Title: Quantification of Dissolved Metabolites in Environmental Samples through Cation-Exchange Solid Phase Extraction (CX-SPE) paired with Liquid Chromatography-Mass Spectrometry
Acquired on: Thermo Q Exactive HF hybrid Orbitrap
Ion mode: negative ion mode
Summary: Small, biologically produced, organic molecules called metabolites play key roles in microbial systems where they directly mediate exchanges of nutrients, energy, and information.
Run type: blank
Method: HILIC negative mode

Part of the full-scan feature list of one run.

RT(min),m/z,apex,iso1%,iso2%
8.22,379.138,4.4e4,-,-
8.24,182.825,6.2e4,-,-
8.24,224.763,4.6e4,-,-
8.24,225.089,4.5e4,-,-
8.25,332.860,1.8e5,-,-
8.25,61.116,1.4e5,-,-
8.25,253.884,5.3e4,-,-
8.27,165.894,8.5e4,-,-
8.27,292.005,7.9e4,-,-
8.27,163.896,7.6e4,-,-
8.27,124.001,4.8e4,-,-
8.27,138.874,4.4e4,-,-
8.27,222.765,4.2e4,-,-
8.28,330.862,1.5e5,33,-
8.28,303.887,8.0e4,-,-
8.28,290.007,7.9e4,-,-
8.28,255.882,6.0e4,-,-
8.28,169.849,5.3e4,-,-
8.30,79.956,2.0e5,-,-
8.30,301.889,8.0e4,-,-
8.31,178.815,4.3e4,-,-
8.33,204.088,4.3e4,-,-
8.35,138.019,1.9e5,-,-
8.35,162.030,9.3e4,-,-
8.35,228.070,4.7e4,-,-
8.35,192.030,4.5e4,-,-
8.36,152.035,4.7e4,-,-
8.36,158.126,4.3e4,-,-
8.38,114.935,2.0e5,-,-
8.38,61.027,6.2e4,-,-
8.43,256.086,2.9e5,-,-
8.43,61.036,6.7e4,-,-
8.43,116.071,5.8e4,-,-
8.43,207.050,4.4e4,-,-
8.44,170.082,4.1e4,-,-
8.46,61.027,6.7e4,-,-
8.49,174.962,5.5e4,-,-
8.49,146.045,4.2e4,-,-
8.54,61.116,1.4e5,-,-
8.57,212.018,6.2e4,-,-
8.57,216.005,4.5e4,-,-
8.58,136.936,5.3e4,-,-
8.58,94.962,4.8e4,-,-
8.60,61.001,2.7e5,-,-
8.60,167.053,1.5e5,-,-
8.60,65.997,1.5e5,-,-
8.60,210.078,7.1e4,-,-
8.60,160.062,4.7e4,-,-
8.60,228.089,4.6e4,-,-
8.60,107.037,4.2e4,-,-
8.63,179.997,4.9e4,-,-
8.63,94.997,4.3e4,-,-
8.66,377.983,4.8e4,-,-
8.68,157.011,4.6e4,-,-
8.68,366.035,4.3e4,-,-
8.69,94.996,5.8e4,-,-
8.69,95.984,4.4e4,-,-
8.71,165.981,2.4e5,-,-
8.71,116.034,1.5e5,-,-
8.71,234.042,4.2e4,-,-
8.72,268.902,4.0e4,-,-
8.74,209.934,5.8e4,-,-
8.76,214.080,2.3e5,-,-
8.76,105.018,2.1e5,-,-
8.77,138.989,1.5e5,-,-
8.77,61.002,1.3e5,-,-
8.77,61.011,4.2e4,-,-
8.79,139.982,2.8e5,-,-
8.79,139.990,6.2e4,-,-
8.80,183.067,3.4e5,-,-
8.80,119.024,3.3e5,-,-
8.80,133.040,3.2e5,-,-
8.80,210.078,3.2e5,-,-
8.80,160.051,3.1e5,-,-
8.80,116.024,2.6e5,-,-
8.80,146.035,2.3e5,-,-
8.80,224.094,2.1e5,-,-
8.80,203.093,2.1e5,-,-
8.80,237.090,2.1e5,-,-
8.80,239.105,2.0e5,-,-
8.80,89.013,2.0e5,-,-
8.80,211.074,1.9e5,-,-
8.80,155.036,1.8e5,-,-
8.80,169.052,1.8e5,-,-
8.80,191.057,1.6e5,-,-
8.80,167.053,1.5e5,-,-
8.80,119.060,1.5e5,-,-
8.80,199.062,1.5e5,-,-
8.80,143.035,1.3e5,-,-
8.80,117.020,1.3e5,-,-
8.80,142.040,1.3e5,-,-
8.80,242.105,1.3e5,-,-
8.80,95.060,9.6e4,-,-
8.80,238.128,6.2e4,-,-
8.80,96.044,4.2e4,-,-
8.82,108.056,3.6e5,-,-
8.82,187.062,3.3e5,-,-
8.82,201.078,3.3e5,-,-
8.82,97.040,3.1e5,-,-
8.82,161.046,3.0e5,-,-
8.82,79.956,2.8e5,-,-
8.82,94.040,2.7e5,-,-
8.82,174.078,2.6e5,-,-
8.82,111.019,2.6e5,-,-
8.82,228.089,2.5e5,-,-
8.82,104.024,2.5e5,-,-
8.82,173.046,2.4e5,-,-
8.82,93.008,2.4e5,-,-
8.82,84.019,2.3e5,-,-
8.82,191.093,2.3e5,-,-
8.82,190.073,2.3e5,-,-
8.82,161.083,2.2e5,-,-
8.82,135.056,2.1e5,-,-
8.82,113.035,2.1e5,-,-
8.82,151.062,2.1e5,-,-
8.82,125.035,2.1e5,-,-
8.82,67.029,2.0e5,-,-
8.82,96.056,2.0e5,-,-
8.82,152.046,2.0e5,-,-
8.82,94.004,1.9e5,-,-
8.82,137.035,1.9e5,-,-
8.82,149.083,1.9e5,-,-
8.82,94.029,1.8e5,-,-
8.82,164.082,1.8e5,-,-
8.82,176.082,1.7e5,-,-
8.82,110.071,1.7e5,-,-
8.82,178.073,1.6e5,-,-
8.82,127.050,1.6e5,-,-
8.82,193.073,1.6e5,-,-
8.82,162.078,1.6e5,-,-
8.82,140.046,1.5e5,-,-
8.82,188.094,1.5e5,-,-
8.82,249.970,1.5e5,-,-
8.82,188.057,1.5e5,-,-
8.82,215.094,1.5e5,-,-
8.82,139.050,1.4e5,-,-
8.82,154.061,1.4e5,-,-
8.82,204.089,1.4e5,-,-
8.82,164.046,1.4e5,-,-
8.82,200.057,1.3e5,-,-
8.82,102.055,1.3e5,-,-
8.82,180.077,1.3e5,-,-
8.82,165.077,1.2e5,-,-
8.82,138.030,1.2e5,-,-
8.82,137.046,1.2e5,-,-
8.82,176.057,1.2e5,-,-
8.82,99.055,1.2e5,-,-
8.82,98.035,1.1e5,-,-
8.82,219.089,1.1e5,-,-
8.82,110.024,1.1e5,-,-
8.82,126.030,1.1e5,-,-
8.82,135.030,1.0e5,-,-
8.82,115.050,1.0e5,-,-
8.82,123.019,9.8e4,-,-
8.82,108.032,9.5e4,-,-
8.82,112.040,9.1e4,-,-
8.82,101.035,8.5e4,-,-
8.82,150.030,8.3e4,-,-
8.82,112.014,8.1e4,-,-
8.82,189.089,8.1e4,-,-
8.82,207.089,8.0e4,-,-
8.82,139.062,8.0e4,-,-
8.82,87.019,8.0e4,-,-
8.82,102.019,7.9e4,-,-
8.82,176.046,7.5e4,-,-
8.82,93.018,7.1e4,-,-
8.82,199.098,6.9e4,-,-
8.82,80.916,6.4e4,-,-
8.82,84.027,6.0e4,-,-
8.82,229.072,5.8e4,-,-
8.82,139.014,4.7e4,-,-
8.83,61.116,1.5e5,-,-
8.83,78.918,5.2e4,-,-
8.85,120.959,2.7e5,-,-
8.85,212.018,7.6e4,-,-
8.85,217.108,6.7e4,-,-
8.85,349.075,4.8e4,-,-
8.85,138.985,4.5e4,-,-
8.86,132.029,3.5e5,-,-
8.86,61.996,3.2e5,-,-
8.86,78.966,2.4e5,-,-
8.86,272.019,1.5e5,-,-
8.86,61.017,1.1e5,-,-
8.86,222.964,5.3e4,-,-
8.86,126.904,4.8e4,-,-
8.88,123.970,7.5e4,-,-
8.88,61.027,7.0e4,-,-
8.88,76.003,6.5e4,-,-
8.88,76.987,5.5e4,-,-
8.88,154.025,5.3e4,-,-
8.91,61.116,1.3e5,-,-
8.93,200.094,3.1e5,-,-
8.93,135.067,2.7e5,-,-
8.93,179.057,1.7e5,-,-
8.93,167.053,1.4e5,-,-
8.93,149.083,8.4e4,-,-
8.93,61.027,7.4e4,-,-
8.93,124.001,6.5e4,-,-
8.93,227.118,6.1e4,-,-
8.98,122.035,1.7e5,-,-
